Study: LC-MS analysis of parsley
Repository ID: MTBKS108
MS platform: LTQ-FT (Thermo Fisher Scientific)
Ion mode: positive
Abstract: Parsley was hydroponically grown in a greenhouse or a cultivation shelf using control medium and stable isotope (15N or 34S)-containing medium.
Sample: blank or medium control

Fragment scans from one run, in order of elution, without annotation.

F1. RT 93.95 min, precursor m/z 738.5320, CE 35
m/z | 379.1227 | 450.4174 | 487.2015 | 495.3273 | 497.2489 | 510.2361 | 590.7929 | 597.5511 | 625.4406 | 626.8278 | 648.4467 | 670.3782 | 679.6036 | 692.6774 | 705.0326 | 720.2449 | 721.2897
int | 32 | 34 | 32 | 32 | 37 | 25 | 29 | 52 | 19 | 57 | 42 | 37 | 50 | 47 | 27 | 100 | 66

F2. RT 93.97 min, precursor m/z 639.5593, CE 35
m/z | 187.0186 | 201.1480 | 203.1601 | 205.2290 | 214.9731 | 217.0724 | 233.2723 | 291.2133 | 293.1874 | 371.0383 | 387.2982 | 389.3781 | 406.8665 | 431.4709 | 443.2711 | 482.7116 | 572.2327 | 583.3454 | 611.5750 | 621.5605 | 622.7237 | 629.8156
int | 2 | 5 | 3 | 3 | 3 | 3 | 2 | 2 | 3 | 7 | 30 | 100 | 31 | 2 | 2 | 2 | 2 | 2 | 27 | 73 | 5 | 4

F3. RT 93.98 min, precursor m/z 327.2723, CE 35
m/z | 110.9960 | 123.0689 | 129.0578 | 142.9427 | 154.9923 | 157.0815 | 213.1708 | 214.1612 | 227.1375 | 228.1283 | 249.1425 | 250.2044 | 281.2107 | 282.2965 | 292.3478 | 297.2423 | 309.2425 | 310.2426
int | 2 | 2 | 5 | 4 | 3 | 3 | 4 | 3 | 5 | 5 | 6 | 5 | 3 | 4 | 4 | 2 | 39 | 100

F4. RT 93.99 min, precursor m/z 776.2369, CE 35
m/z | 266.9257 | 281.1687 | 325.0994 | 355.2334 | 429.1152 | 444.9792 | 502.9390 | 504.2556 | 509.2549 | 518.0385 | 519.5101 | 521.2565 | 575.8254 | 647.4094 | 683.5949 | 690.6468 | 730.7090 | 738.6659 | 740.6284 | 741.8660 | 758.6755 | 759.6418
int | 30 | 66 | 20 | 42 | 60 | 26 | 100 | 24 | 18 | 19 | 32 | 43 | 18 | 24 | 29 | 29 | 27 | 25 | 35 | 69 | 88 | 94

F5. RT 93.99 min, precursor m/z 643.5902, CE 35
m/z | 197.1674 | 282.8195 | 293.2621 | 397.1926 | 398.2315 | 448.2110 | 460.4642 | 481.3981 | 558.0342 | 570.5268 | 577.3566 | 581.5772 | 599.2643 | 601.4474 | 603.5482 | 609.2753 | 614.5353 | 627.4803 | 634.9860
int | 8 | 13 | 9 | 14 | 14 | 11 | 8 | 16 | 11 | 9 | 9 | 17 | 15 | 11 | 32 | 12 | 14 | 100 | 22

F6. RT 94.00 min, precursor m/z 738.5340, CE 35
m/z | 220.8192 | 287.2837 | 295.1910 | 409.7244 | 457.2367 | 495.4969 | 509.0383 | 529.2681 | 597.5677 | 611.8764 | 623.4944 | 639.6819 | 643.2325 | 656.2792 | 658.2018 | 678.8244 | 691.9555 | 702.6926 | 714.9053 | 719.8061 | 720.5513
int | 17 | 23 | 23 | 34 | 42 | 25 | 19 | 23 | 51 | 19 | 34 | 17 | 21 | 35 | 23 | 28 | 21 | 24 | 15 | 19 | 100

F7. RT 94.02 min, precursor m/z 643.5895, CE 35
m/z | 232.9531 | 237.1853 | 292.8123 | 371.0812 | 374.8190 | 501.3295 | 520.4410 | 523.2571 | 541.2093 | 545.3682 | 565.5596 | 571.4192 | 576.2968 | 590.1099 | 597.1624 | 600.5203 | 605.4859 | 607.5991 | 613.9827 | 614.6940 | 625.4224 | 626.6547
int | 13 | 13 | 21 | 26 | 21 | 16 | 21 | 15 | 21 | 16 | 13 | 17 | 28 | 27 | 43 | 29 | 38 | 41 | 35 | 19 | 100 | 20

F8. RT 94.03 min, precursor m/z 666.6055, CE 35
m/z | 231.2469 | 255.2661 | 309.7291 | 400.4052 | 405.1691 | 408.6971 | 438.3585 | 462.3711 | 466.5432 | 475.3453 | 478.9913 | 494.7059 | 610.3596 | 620.3552 | 625.2259 | 625.8803 | 632.5948 | 634.4182 | 635.1957 | 648.1868 | 649.0752 | 658.2902
int | 26 | 28 | 24 | 33 | 23 | 28 | 23 | 21 | 32 | 26 | 57 | 39 | 28 | 50 | 16 | 26 | 35 | 34 | 46 | 63 | 100 | 68

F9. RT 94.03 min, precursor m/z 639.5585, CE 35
m/z | 187.1992 | 205.0138 | 219.2487 | 312.2563 | 369.2797 | 371.4052 | 387.3303 | 389.2964 | 405.2647 | 406.9268 | 407.9892 | 429.9536 | 491.5613 | 530.3891 | 549.2118 | 563.4218 | 565.6300 | 603.6680 | 608.0653 | 610.6114 | 611.5754 | 621.5059
int | 7 | 11 | 3 | 8 | 11 | 14 | 26 | 100 | 8 | 35 | 4 | 6 | 4 | 5 | 8 | 10 | 5 | 8 | 3 | 4 | 29 | 64

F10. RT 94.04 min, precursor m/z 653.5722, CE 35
m/z | 190.8514 | 201.0419 | 215.1510 | 219.0744 | 220.0996 | 265.2162 | 327.2474 | 355.3277 | 383.3740 | 384.4578 | 389.1932 | 390.2989 | 401.2575 | 404.4878 | 406.8397 | 439.3679 | 524.5984 | 605.4698 | 618.4297 | 632.6205 | 635.6951 | 636.6335
int | 8 | 28 | 21 | 21 | 9 | 11 | 9 | 18 | 100 | 24 | 13 | 13 | 39 | 13 | 11 | 7 | 8 | 14 | 10 | 8 | 30 | 88

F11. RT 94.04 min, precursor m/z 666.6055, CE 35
m/z | 283.2706 | 389.3248 | 395.2581 | 397.0307 | 466.3912 | 505.5072 | 524.9464 | 540.9265 | 545.2183 | 550.5617 | 570.5115 | 573.4578 | 580.7022 | 583.3296 | 601.7224 | 605.3943 | 614.4207 | 623.4473 | 633.5851 | 645.3342 | 650.6276 | 651.3292
int | 40 | 17 | 11 | 14 | 13 | 13 | 13 | 20 | 12 | 19 | 15 | 24 | 16 | 11 | 15 | 26 | 14 | 49 | 17 | 14 | 100 | 17

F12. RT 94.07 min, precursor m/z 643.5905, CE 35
m/z | 208.1972 | 268.1079 | 283.3323 | 365.1179 | 370.8080 | 431.4073 | 433.2946 | 470.9266 | 520.3935 | 564.9586 | 576.0981 | 581.4532 | 584.3404 | 588.2307 | 602.0799 | 605.6639 | 607.1137 | 611.9953 | 615.5955 | 617.8760 | 624.8574 | 625.6790
int | 11 | 17 | 33 | 11 | 23 | 17 | 18 | 11 | 13 | 32 | 11 | 18 | 24 | 12 | 22 | 30 | 15 | 13 | 15 | 10 | 83 | 100

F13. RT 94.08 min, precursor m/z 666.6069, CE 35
m/z | 330.6680 | 350.9247 | 367.3026 | 387.2562 | 400.4750 | 465.3007 | 494.3446 | 517.9673 | 551.7537 | 571.6358 | 599.4572 | 602.8760 | 606.9283 | 608.4691 | 611.9471 | 617.3418 | 630.2048 | 634.3812 | 643.2233 | 647.8681 | 648.6656 | 657.5024
int | 20 | 16 | 21 | 37 | 19 | 34 | 24 | 24 | 17 | 20 | 27 | 21 | 26 | 19 | 39 | 20 | 36 | 24 | 27 | 25 | 100 | 36

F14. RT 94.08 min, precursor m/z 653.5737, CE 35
m/z | 200.9723 | 214.9831 | 297.3087 | 319.1956 | 333.2762 | 341.3135 | 353.1556 | 355.4128 | 369.3634 | 371.2366 | 383.4048 | 384.3082 | 389.3351 | 401.3766 | 402.3279 | 403.4023 | 406.8632 | 454.3571 | 599.6878 | 618.7046 | 635.7374 | 636.7507
int | 7 | 6 | 6 | 6 | 24 | 8 | 9 | 18 | 17 | 5 | 69 | 21 | 10 | 12 | 9 | 5 | 7 | 9 | 10 | 6 | 50 | 100

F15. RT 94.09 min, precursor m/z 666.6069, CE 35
m/z | 223.1189 | 266.2768 | 311.2718 | 314.6852 | 345.2589 | 371.6864 | 389.2256 | 391.1118 | 416.1430 | 430.0844 | 521.5496 | 527.7003 | 543.0148 | 563.4233 | 567.0652 | 587.4534 | 599.9370 | 627.0094 | 645.0674 | 650.0660 | 650.7217 | 659.3246
int | 11 | 8 | 54 | 16 | 8 | 10 | 16 | 11 | 11 | 8 | 8 | 11 | 11 | 11 | 8 | 12 | 8 | 16 | 9 | 28 | 100 | 13

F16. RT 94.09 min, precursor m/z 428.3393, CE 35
m/z | 174.9581 | 183.0505 | 189.2340 | 224.0534 | 227.1003 | 251.1771 | 271.0307 | 284.9358 | 326.7451 | 341.0013 | 372.3859 | 375.2298 | 379.1443 | 387.2200 | 393.0710 | 397.2340 | 400.4676 | 409.4037 | 410.4821 | 411.3384 | 412.3108 | 413.0254
int | 9 | 8 | 9 | 7 | 10 | 6 | 7 | 8 | 15 | 15 | 14 | 13 | 8 | 60 | 35 | 25 | 8 | 26 | 100 | 9 | 6 | 12

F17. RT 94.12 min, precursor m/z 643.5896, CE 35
m/z | 278.3188 | 369.3854 | 374.0067 | 467.4249 | 497.2743 | 532.4202 | 545.4733 | 546.2573 | 547.3840 | 551.7448 | 555.2991 | 561.7092 | 578.1171 | 587.5449 | 597.1436 | 623.3283 | 624.7429 | 625.4427 | 626.5397 | 634.2542
int | 34 | 25 | 21 | 17 | 26 | 26 | 56 | 34 | 15 | 26 | 32 | 19 | 38 | 19 | 43 | 21 | 52 | 100 | 28 | 38

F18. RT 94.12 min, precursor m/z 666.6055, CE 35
m/z | 255.2943 | 260.1140 | 274.8203 | 342.1683 | 380.0053 | 400.3960 | 470.4251 | 581.3550 | 589.7512 | 594.7342 | 606.7219 | 617.6539 | 625.6309 | 631.5728 | 635.2621 | 636.6411 | 646.9501 | 648.4975 | 649.4023
int | 11 | 13 | 12 | 15 | 9 | 16 | 8 | 9 | 16 | 13 | 15 | 19 | 32 | 17 | 23 | 21 | 13 | 71 | 100

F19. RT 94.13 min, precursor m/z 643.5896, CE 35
m/z | 232.9376 | 335.6512 | 349.0673 | 357.1096 | 412.9898 | 426.8829 | 443.1429 | 527.4988 | 531.4876 | 545.8216 | 559.3039 | 577.2338 | 581.4548 | 585.4576 | 586.7224 | 595.4466 | 598.0020 | 600.1009 | 608.5302 | 626.4686 | 627.4457 | 635.6628
int | 12 | 31 | 13 | 13 | 14 | 14 | 15 | 22 | 25 | 13 | 24 | 35 | 17 | 16 | 13 | 49 | 22 | 25 | 18 | 100 | 29 | 24

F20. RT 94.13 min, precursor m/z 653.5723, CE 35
m/z | 201.1173 | 215.0698 | 232.9148 | 242.9967 | 305.2867 | 333.3909 | 341.3438 | 355.4005 | 369.3419 | 374.3347 | 383.3806 | 384.4335 | 389.3305 | 401.4948 | 406.9795 | 408.1424 | 472.4175 | 612.0437 | 612.7771 | 627.5671 | 635.6072 | 636.6779
int | 12 | 6 | 7 | 6 | 6 | 8 | 5 | 15 | 8 | 5 | 76 | 29 | 16 | 12 | 5 | 10 | 7 | 5 | 8 | 5 | 64 | 100

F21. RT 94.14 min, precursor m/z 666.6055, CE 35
m/z | 311.3713 | 317.3202 | 333.0239 | 482.5223 | 485.3455 | 494.9429 | 512.1497 | 568.5550 | 569.3381 | 594.0751 | 605.6859 | 610.9522 | 614.9425 | 618.3552 | 623.4578 | 631.2070 | 633.6533 | 643.3355 | 644.1540 | 645.0035 | 650.3447 | 651.2151
int | 41 | 10 | 7 | 12 | 11 | 8 | 9 | 12 | 9 | 10 | 21 | 13 | 10 | 7 | 10 | 13 | 11 | 11 | 10 | 13 | 100 | 10

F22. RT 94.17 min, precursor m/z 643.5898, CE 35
m/z | 273.8663 | 287.1338 | 333.2952 | 343.4230 | 376.9598 | 422.4278 | 438.4232 | 452.1328 | 462.5381 | 484.3159 | 502.4788 | 512.9935 | 547.3807 | 554.2363 | 577.3633 | 585.3778 | 597.6846 | 603.0746 | 613.1675 | 615.8062 | 626.4980 | 627.4090
int | 9 | 10 | 13 | 10 | 12 | 12 | 15 | 12 | 11 | 10 | 15 | 11 | 12 | 17 | 39 | 15 | 11 | 9 | 16 | 12 | 100 | 54

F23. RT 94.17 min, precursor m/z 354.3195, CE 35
m/z | 128.9871 | 295.2249 | 313.2770 | 331.2010 | 336.3352
int | 3 | 6 | 100 | 41 | 11

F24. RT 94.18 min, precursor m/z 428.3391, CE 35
m/z | 155.8440 | 176.1487 | 197.0330 | 207.1385 | 219.8359 | 221.0797 | 281.2628 | 283.0280 | 284.8545 | 323.1705 | 361.2767 | 372.2770 | 379.0834 | 380.2593 | 384.9917 | 387.0410 | 392.0259 | 404.7538 | 411.4272 | 412.4284 | 414.7629
int | 15 | 19 | 18 | 25 | 19 | 14 | 17 | 23 | 17 | 27 | 30 | 25 | 44 | 25 | 25 | 100 | 17 | 48 | 38 | 63 | 41

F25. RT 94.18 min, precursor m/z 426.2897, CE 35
m/z | 182.1277 | 229.0799 | 240.1437 | 245.8018 | 263.2208 | 281.1260 | 285.3203 | 340.8782 | 362.1752 | 366.2527 | 379.3543 | 380.2097 | 382.3067 | 383.4377 | 385.3944 | 386.0921 | 389.4763 | 395.3276 | 396.1627 | 407.2402 | 408.2611 | 409.3836
int | 7 | 5 | 7 | 12 | 5 | 6 | 9 | 5 | 7 | 5 | 10 | 17 | 10 | 6 | 10 | 5 | 13 | 8 | 4 | 32 | 100 | 5

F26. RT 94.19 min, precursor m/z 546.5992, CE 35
m/z | 230.9436 | 265.2031 | 295.3105 | 298.2949 | 333.3567 | 374.2686 | 390.1944 | 403.4902 | 418.2936 | 449.8745 | 476.8848 | 489.9345 | 501.0681 | 505.0460 | 510.4451 | 515.3160 | 522.6768 | 528.5214 | 529.4597 | 537.1793 | 538.1226 | 544.5402
int | 7 | 8 | 16 | 9 | 6 | 6 | 5 | 5 | 7 | 9 | 9 | 5 | 11 | 7 | 9 | 11 | 5 | 100 | 43 | 15 | 7 | 6

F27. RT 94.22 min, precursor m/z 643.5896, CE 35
m/z | 243.2109 | 327.0087 | 411.3797 | 416.3349 | 443.7770 | 454.2880 | 456.2106 | 465.5124 | 471.8723 | 543.3492 | 556.2662 | 562.8449 | 591.6371 | 598.5406 | 599.5078 | 603.1973 | 604.2388 | 608.5432 | 613.3610 | 626.5342 | 627.4153 | 635.4047
int | 46 | 29 | 50 | 86 | 31 | 45 | 31 | 27 | 31 | 36 | 27 | 31 | 40 | 33 | 31 | 29 | 36 | 100 | 58 | 92 | 58 | 72

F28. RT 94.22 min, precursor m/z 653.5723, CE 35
m/z | 201.0524 | 215.0803 | 219.1836 | 316.7629 | 341.2029 | 345.2267 | 371.2675 | 383.3236 | 388.7128 | 389.4476 | 401.4515 | 406.7416 | 571.8062 | 599.5619 | 611.9326 | 635.6204 | 636.6680 | 639.2175
int | 6 | 5 | 5 | 2 | 3 | 3 | 4 | 41 | 4 | 8 | 6 | 4 | 3 | 3 | 2 | 100 | 2 | 3

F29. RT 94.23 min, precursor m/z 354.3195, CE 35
m/z | 129.0052 | 295.3064 | 313.2336 | 331.0192 | 336.2577
int | 2 | 6 | 100 | 45 | 10

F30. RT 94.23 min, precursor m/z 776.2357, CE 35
m/z | 251.1263 | 269.2006 | 281.0388 | 355.0775 | 428.9554 | 445.1169 | 461.1541 | 503.0577 | 591.4090 | 620.5263 | 634.8707 | 655.0301 | 685.7751 | 728.9335 | 732.2892 | 734.6318 | 740.5217 | 741.1778 | 752.9085 | 757.6240 | 758.5659 | 759.2551
int | 22 | 14 | 81 | 48 | 26 | 32 | 15 | 86 | 14 | 13 | 27 | 14 | 15 | 18 | 14 | 17 | 93 | 14 | 26 | 100 | 28 | 27

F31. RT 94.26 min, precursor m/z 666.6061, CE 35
m/z | 279.0013 | 305.3048 | 330.2978 | 338.0194 | 388.9978 | 443.4578 | 465.2191 | 495.2930 | 538.4642 | 541.4991 | 551.6119 | 555.5707 | 579.6183 | 609.7623 | 613.7213 | 621.1478 | 623.6108 | 624.3045 | 627.4997 | 630.7296 | 632.5834 | 649.5346
int | 5 | 5 | 12 | 4 | 8 | 5 | 8 | 11 | 4 | 4 | 9 | 6 | 5 | 6 | 8 | 10 | 9 | 6 | 5 | 5 | 5 | 100

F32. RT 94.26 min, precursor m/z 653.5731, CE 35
m/z | 201.0659 | 215.1594 | 229.1290 | 233.0796 | 257.1591 | 359.2072 | 369.4572 | 371.3496 | 373.2306 | 383.3887 | 387.4696 | 389.3193 | 401.2034 | 406.9775 | 445.1858 | 455.5095 | 554.2864 | 570.8774 | 586.3719 | 634.5095 | 635.6414 | 636.9049
int | 6 | 6 | 3 | 4 | 5 | 3 | 4 | 5 | 4 | 36 | 5 | 15 | 12 | 7 | 3 | 3 | 3 | 3 | 3 | 5 | 100 | 5

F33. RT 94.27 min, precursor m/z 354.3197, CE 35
m/z | 129.0085 | 295.2731 | 313.1847 | 331.0471 | 336.3395 | 337.4149
int | 2 | 7 | 100 | 49 | 9 | 3

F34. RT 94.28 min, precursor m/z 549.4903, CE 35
m/z | 237.0297 | 239.1395 | 269.0934 | 313.2852 | 330.8467 | 343.0500 | 377.2911 | 385.7338 | 395.9180 | 415.4774 | 446.5121 | 472.1937 | 475.5144 | 485.5360 | 495.9947 | 502.7947 | 503.4554 | 508.0027 | 513.3106 | 521.3726 | 531.4548 | 532.6566
int | 14 | 17 | 6 | 18 | 6 | 7 | 11 | 7 | 6 | 11 | 7 | 7 | 6 | 6 | 6 | 18 | 9 | 6 | 16 | 18 | 100 | 6

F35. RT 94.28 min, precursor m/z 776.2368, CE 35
m/z | 265.1008 | 267.1384 | 281.1461 | 340.9456 | 347.2668 | 371.0465 | 399.3412 | 428.9406 | 502.8790 | 518.4923 | 541.1552 | 591.4147 | 599.0515 | 681.3137 | 703.0953 | 717.9725 | 721.5931 | 725.6341 | 740.6638 | 744.6361 | 757.5784 | 758.5059
int | 27 | 19 | 80 | 46 | 12 | 45 | 12 | 100 | 63 | 12 | 11 | 20 | 14 | 11 | 13 | 13 | 11 | 13 | 81 | 18 | 63 | 25

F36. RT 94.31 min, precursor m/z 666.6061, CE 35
m/z | 272.1442 | 281.1823 | 324.1739 | 335.2703 | 384.9249 | 415.7010 | 439.5352 | 465.4065 | 475.2930 | 535.4122 | 551.7365 | 572.8563 | 595.3013 | 599.8024 | 610.1638 | 617.9717 | 619.6609 | 626.3557 | 633.3964 | 641.9693 | 649.3749 | 650.1799
int | 11 | 7 | 8 | 6 | 6 | 8 | 5 | 8 | 6 | 6 | 10 | 6 | 8 | 5 | 9 | 8 | 10 | 10 | 5 | 7 | 100 | 11

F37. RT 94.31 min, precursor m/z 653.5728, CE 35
m/z | 201.0858 | 215.0033 | 219.0778 | 265.3270 | 324.1488 | 333.2512 | 341.1006 | 355.2245 | 371.2068 | 383.3783 | 387.2377 | 389.4268 | 401.4879 | 406.8696 | 439.4274 | 443.4788 | 586.4769 | 599.7130 | 635.5343
int | 6 | 9 | 7 | 4 | 2 | 5 | 3 | 2 | 4 | 25 | 2 | 12 | 5 | 5 | 3 | 2 | 4 | 6 | 100

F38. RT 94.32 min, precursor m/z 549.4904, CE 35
m/z | 178.0478 | 206.8869 | 221.1813 | 238.9892 | 271.1317 | 284.3174 | 311.2167 | 344.0980 | 374.2599 | 375.3347 | 387.3629 | 445.4368 | 475.3447 | 489.3628 | 490.0569 | 490.7601 | 503.4439 | 513.2893 | 525.2343 | 530.5931 | 531.5298 | 532.7442
int | 13 | 14 | 18 | 46 | 14 | 19 | 12 | 11 | 11 | 10 | 10 | 10 | 35 | 23 | 11 | 10 | 22 | 10 | 10 | 12 | 100 | 11

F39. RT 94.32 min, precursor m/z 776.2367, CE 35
m/z | 251.2097 | 265.1402 | 281.0736 | 355.2648 | 370.9386 | 415.3137 | 429.1794 | 445.1047 | 453.3210 | 483.1976 | 503.0337 | 592.9747 | 655.3661 | 691.5411 | 708.3593 | 730.3421 | 731.6996 | 740.5275 | 744.4976 | 757.5369 | 758.3608 | 766.0496
int | 11 | 17 | 87 | 18 | 22 | 12 | 41 | 19 | 10 | 11 | 38 | 10 | 10 | 15 | 12 | 11 | 13 | 65 | 12 | 76 | 100 | 15

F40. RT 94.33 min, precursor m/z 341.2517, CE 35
m/z | 106.9757 | 108.9786 | 120.9845 | 135.1264 | 158.9718 | 161.0577 | 168.9770 | 173.0296 | 174.9247 | 247.2836 | 295.2973 | 299.1738 | 299.9680 | 305.2580 | 323.3559
int | 3 | 2 | 6 | 7 | 4 | 2 | 3 | 7 | 2 | 10 | 3 | 3 | 4 | 5 | 100

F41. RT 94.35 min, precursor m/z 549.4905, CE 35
m/z | 233.1561 | 236.9767 | 239.0068 | 254.8085 | 266.9865 | 284.9390 | 297.2865 | 319.1129 | 419.3292 | 451.4252 | 455.0848 | 475.4108 | 485.5693 | 489.3366 | 504.1677 | 506.6882 | 507.7023 | 518.2878 | 529.4805 | 530.6827 | 531.4751 | 532.4487
int | 7 | 10 | 18 | 11 | 6 | 10 | 10 | 9 | 10 | 6 | 12 | 11 | 8 | 8 | 9 | 7 | 13 | 10 | 6 | 34 | 100 | 12

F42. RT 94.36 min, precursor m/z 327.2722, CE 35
m/z | 96.9730 | 111.0532 | 128.9392 | 142.9488 | 144.9560 | 155.0439 | 156.0334 | 213.1410 | 214.1367 | 227.2411 | 249.2197 | 250.2603 | 292.3088 | 297.2130 | 300.2358 | 309.2513 | 310.2843
int | 2 | 2 | 6 | 4 | 2 | 4 | 2 | 3 | 4 | 4 | 6 | 7 | 4 | 4 | 4 | 41 | 100

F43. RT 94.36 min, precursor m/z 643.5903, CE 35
m/z | 283.1801 | 302.8606 | 393.2330 | 419.1804 | 492.3181 | 528.4077 | 544.7896 | 560.5695 | 588.8353 | 599.1437 | 599.7629 | 604.1243 | 609.7433 | 627.5005 | 635.8806
int | 10 | 13 | 10 | 7 | 13 | 14 | 15 | 8 | 14 | 59 | 12 | 12 | 11 | 100 | 15

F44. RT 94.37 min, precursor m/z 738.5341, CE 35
m/z | 244.2261 | 252.2974 | 397.2418 | 462.7674 | 465.9396 | 478.2697 | 564.5639 | 595.9221 | 597.3555 | 640.6152 | 657.3430 | 664.4290 | 671.5266 | 677.4127 | 689.9493 | 692.8568 | 695.4779 | 697.0577 | 702.2456 | 709.8909 | 720.6384 | 729.7065
int | 13 | 13 | 19 | 20 | 23 | 15 | 23 | 27 | 67 | 20 | 20 | 16 | 15 | 34 | 15 | 27 | 15 | 14 | 20 | 21 | 100 | 16

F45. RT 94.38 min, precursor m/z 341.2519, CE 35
m/z | 121.0045 | 135.0578 | 149.0912 | 158.9541 | 169.0578 | 173.0508 | 187.0721 | 211.0957 | 247.2602 | 299.1683 | 299.8815 | 305.2960 | 323.2267
int | 4 | 4 | 2 | 4 | 3 | 7 | 3 | 3 | 4 | 2 | 4 | 6 | 100

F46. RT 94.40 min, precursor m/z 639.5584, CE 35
m/z | 219.1738 | 276.8461 | 283.2747 | 342.9601 | 369.2261 | 371.2188 | 387.1914 | 389.3383 | 406.9879 | 479.0615 | 513.6597 | 519.7006 | 538.6261 | 563.3003 | 577.2436 | 579.7562 | 607.6981 | 611.4932 | 616.0180 | 620.8419 | 621.5361 | 622.3094
int | 3 | 5 | 4 | 4 | 4 | 23 | 19 | 100 | 60 | 4 | 5 | 4 | 5 | 10 | 4 | 7 | 4 | 25 | 10 | 12 | 80 | 8

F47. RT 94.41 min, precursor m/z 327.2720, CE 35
m/z | 96.9662 | 128.8805 | 142.8336 | 199.1497 | 200.1533 | 213.1225 | 214.1251 | 227.2082 | 228.2081 | 249.1349 | 250.2871 | 282.2572 | 292.3479 | 309.2494 | 310.2683
int | 2 | 6 | 3 | 2 | 2 | 4 | 4 | 4 | 4 | 4 | 9 | 3 | 3 | 33 | 100

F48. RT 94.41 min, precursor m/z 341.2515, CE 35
m/z | 121.0399 | 135.0033 | 142.9869 | 154.9777 | 159.0220 | 169.0155 | 172.9725 | 183.0466 | 187.0381 | 211.1864 | 247.2882 | 251.2197 | 255.2413 | 295.1483 | 299.3256 | 305.1610 | 323.3160
int | 5 | 4 | 3 | 3 | 7 | 3 | 12 | 2 | 3 | 3 | 11 | 3 | 2 | 2 | 3 | 6 | 100

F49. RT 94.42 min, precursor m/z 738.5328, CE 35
m/z | 242.2094 | 263.1388 | 404.2470 | 440.5199 | 460.4238 | 478.1355 | 577.3582 | 579.3886 | 593.5303 | 602.9890 | 612.3162 | 639.7026 | 659.4344 | 677.9036 | 680.3399 | 688.3559 | 697.0105 | 705.4912 | 706.5867 | 710.5654 | 720.6851 | 721.5407
int | 22 | 20 | 26 | 16 | 15 | 19 | 19 | 15 | 20 | 18 | 18 | 34 | 32 | 19 | 25 | 23 | 16 | 23 | 31 | 25 | 100 | 39

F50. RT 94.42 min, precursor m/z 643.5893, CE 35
m/z | 273.9302 | 335.3518 | 343.2631 | 371.7855 | 391.7826 | 395.3318 | 401.2827 | 440.4596 | 491.4037 | 578.5129 | 587.7221 | 589.9709 | 599.2411 | 603.7548 | 609.9908 | 624.8097 | 625.9901 | 627.4597 | 636.3453
int | 15 | 21 | 21 | 11 | 36 | 21 | 33 | 19 | 18 | 47 | 21 | 14 | 71 | 19 | 29 | 32 | 22 | 100 | 29

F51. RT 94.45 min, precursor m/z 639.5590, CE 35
m/z | 189.0576 | 219.0468 | 271.1934 | 280.1725 | 311.0587 | 345.4144 | 359.3068 | 371.1061 | 387.2670 | 389.3363 | 406.9174 | 427.4069 | 441.3004 | 443.2661 | 490.2839 | 548.8876 | 553.2427 | 594.1684 | 604.6526 | 605.7959 | 611.6513 | 621.4781
int | 3 | 6 | 3 | 3 | 4 | 7 | 3 | 13 | 33 | 81 | 48 | 3 | 3 | 6 | 4 | 3 | 4 | 4 | 3 | 3 | 14 | 100

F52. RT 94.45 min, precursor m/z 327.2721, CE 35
m/z | 111.0843 | 128.9753 | 143.0545 | 143.9872 | 156.0687 | 170.1837 | 199.0422 | 213.0606 | 214.1726 | 227.2298 | 228.2389 | 249.2678 | 250.2697 | 281.2823 | 282.3459 | 291.3612 | 292.3385 | 300.3221 | 309.2879 | 310.3274
int | 2 | 6 | 3 | 3 | 2 | 2 | 4 | 6 | 4 | 4 | 5 | 5 | 7 | 3 | 4 | 4 | 6 | 2 | 45 | 100

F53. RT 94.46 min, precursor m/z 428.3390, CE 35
m/z | 232.2426 | 256.3109 | 268.2386 | 282.1555 | 283.1418 | 285.0150 | 287.1640 | 291.2238 | 314.2570 | 370.2337 | 379.3062 | 380.2383 | 382.1390 | 383.1564 | 387.0329 | 388.6626 | 392.4221 | 393.4035 | 398.6659 | 406.3238 | 410.4330 | 411.3455
int | 8 | 8 | 10 | 17 | 11 | 14 | 11 | 9 | 8 | 17 | 38 | 10 | 10 | 22 | 44 | 9 | 10 | 14 | 20 | 11 | 100 | 42

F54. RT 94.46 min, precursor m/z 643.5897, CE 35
m/z | 326.9489 | 354.9315 | 360.9916 | 413.2330 | 431.8050 | 437.2935 | 442.9091 | 482.5911 | 492.0184 | 517.7017 | 545.4947 | 547.3334 | 585.5039 | 587.7346 | 599.0224 | 599.7571 | 602.7681 | 603.7264 | 617.7038 | 621.5652 | 627.3746 | 628.3310
int | 39 | 23 | 21 | 30 | 25 | 29 | 27 | 35 | 21 | 27 | 48 | 88 | 59 | 25 | 37 | 25 | 27 | 42 | 29 | 31 | 100 | 21

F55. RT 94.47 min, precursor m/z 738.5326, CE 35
m/z | 382.2564 | 431.4453 | 449.3436 | 455.7037 | 537.7946 | 577.4234 | 582.9564 | 615.0233 | 625.6828 | 634.6570 | 659.6639 | 664.8454 | 666.7209 | 688.8404 | 692.1656 | 694.6905 | 699.9290 | 707.2783 | 719.9157 | 720.5188 | 721.5269 | 727.8439
int | 54 | 28 | 34 | 28 | 31 | 28 | 34 | 51 | 51 | 23 | 71 | 34 | 26 | 38 | 41 | 41 | 26 | 59 | 100 | 85 | 87 | 26

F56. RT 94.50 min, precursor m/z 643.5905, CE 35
m/z | 295.2579 | 308.7458 | 335.4115 | 372.0701 | 430.8965 | 454.7460 | 471.5557 | 479.2148 | 497.0389 | 518.3346 | 532.1909 | 539.1492 | 541.4225 | 555.2847 | 565.3189 | 581.9785 | 598.2907 | 615.4185 | 620.1484 | 625.7088 | 626.6892 | 634.8997
int | 45 | 24 | 34 | 17 | 17 | 24 | 19 | 19 | 19 | 25 | 28 | 17 | 25 | 56 | 20 | 17 | 25 | 34 | 17 | 100 | 20 | 17

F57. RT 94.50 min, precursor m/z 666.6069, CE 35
m/z | 266.0235 | 327.1845 | 334.9254 | 409.3254 | 422.2027 | 437.4189 | 463.2610 | 465.2707 | 511.4427 | 538.3470 | 568.4219 | 608.9720 | 617.5447 | 620.2299 | 623.8810 | 625.2141 | 629.3611 | 642.8406 | 647.6700 | 648.5270 | 649.4340 | 657.6179
int | 26 | 31 | 35 | 31 | 30 | 26 | 26 | 28 | 45 | 26 | 37 | 39 | 24 | 37 | 24 | 32 | 43 | 29 | 99 | 100 | 39 | 35

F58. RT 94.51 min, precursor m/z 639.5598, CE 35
m/z | 247.1031 | 249.3000 | 311.3389 | 322.1414 | 369.3982 | 371.2923 | 387.2651 | 389.2897 | 406.0261 | 406.9081 | 443.2885 | 453.2388 | 455.1924 | 481.6750 | 553.4135 | 579.3745 | 580.5600 | 595.7374 | 603.7124 | 611.5883 | 621.0228 | 621.7209
int | 4 | 4 | 9 | 6 | 16 | 12 | 40 | 89 | 9 | 41 | 5 | 6 | 5 | 6 | 6 | 5 | 5 | 6 | 5 | 29 | 16 | 100

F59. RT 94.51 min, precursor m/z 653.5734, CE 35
m/z | 201.1581 | 215.0075 | 243.2071 | 247.3001 | 313.2886 | 319.2481 | 342.2564 | 345.2538 | 371.3000 | 383.3678 | 389.3027 | 390.4039 | 401.2715 | 402.4724 | 407.0812 | 599.4572 | 600.3447 | 613.8741 | 630.9528 | 635.6669 | 636.6169 | 637.7418
int | 8 | 7 | 5 | 4 | 10 | 6 | 8 | 6 | 9 | 64 | 20 | 8 | 44 | 4 | 4 | 6 | 7 | 4 | 18 | 50 | 100 | 9

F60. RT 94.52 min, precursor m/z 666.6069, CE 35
m/z | 283.2186 | 298.2788 | 309.3334 | 324.0607 | 331.1263 | 338.0309 | 384.4537 | 445.2012 | 483.7925 | 492.7626 | 495.4285 | 502.5467 | 583.2866 | 589.7344 | 595.6812 | 619.2166 | 621.8138 | 624.8733 | 644.9471 | 650.3753 | 651.3964 | 655.5414
int | 25 | 11 | 12 | 13 | 13 | 10 | 12 | 12 | 20 | 16 | 13 | 10 | 19 | 12 | 23 | 19 | 23 | 14 | 22 | 100 | 65 | 12

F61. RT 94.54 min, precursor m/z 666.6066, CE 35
m/z | 227.1897 | 283.1593 | 318.8076 | 324.0201 | 339.3994 | 398.1293 | 417.2732 | 474.3270 | 515.3307 | 521.3804 | 544.3974 | 566.8677 | 584.6658 | 612.6195 | 622.8660 | 625.3191 | 631.2520 | 636.4651 | 637.5959 | 645.8950 | 648.5482 | 649.8157
int | 8 | 7 | 9 | 10 | 7 | 10 | 8 | 8 | 7 | 23 | 15 | 8 | 8 | 9 | 8 | 7 | 13 | 9 | 11 | 9 | 100 | 8

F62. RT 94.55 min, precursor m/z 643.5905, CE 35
m/z | 267.2768 | 295.3499 | 296.2712 | 335.3878 | 336.7009 | 367.6596 | 371.6658 | 397.3487 | 483.6862 | 499.2794 | 537.3192 | 552.7490 | 570.4599 | 585.1004 | 587.8107 | 590.7006 | 600.9949 | 602.2327 | 612.3316 | 616.4651 | 625.2761 | 634.7575
int | 21 | 7 | 10 | 74 | 10 | 8 | 20 | 10 | 11 | 13 | 29 | 19 | 10 | 13 | 9 | 13 | 19 | 33 | 20 | 28 | 100 | 9

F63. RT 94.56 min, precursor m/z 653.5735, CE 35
m/z | 233.2408 | 247.2883 | 337.0164 | 355.3778 | 359.2690 | 369.3754 | 371.4290 | 383.3229 | 384.3834 | 390.3284 | 401.3290 | 404.3830 | 407.9779 | 440.1308 | 443.9816 | 471.5394 | 569.4004 | 600.9260 | 613.0862 | 635.9382 | 636.6130 | 637.3135
int | 9 | 14 | 8 | 15 | 9 | 11 | 12 | 64 | 15 | 7 | 23 | 11 | 10 | 8 | 11 | 8 | 7 | 10 | 7 | 62 | 100 | 9
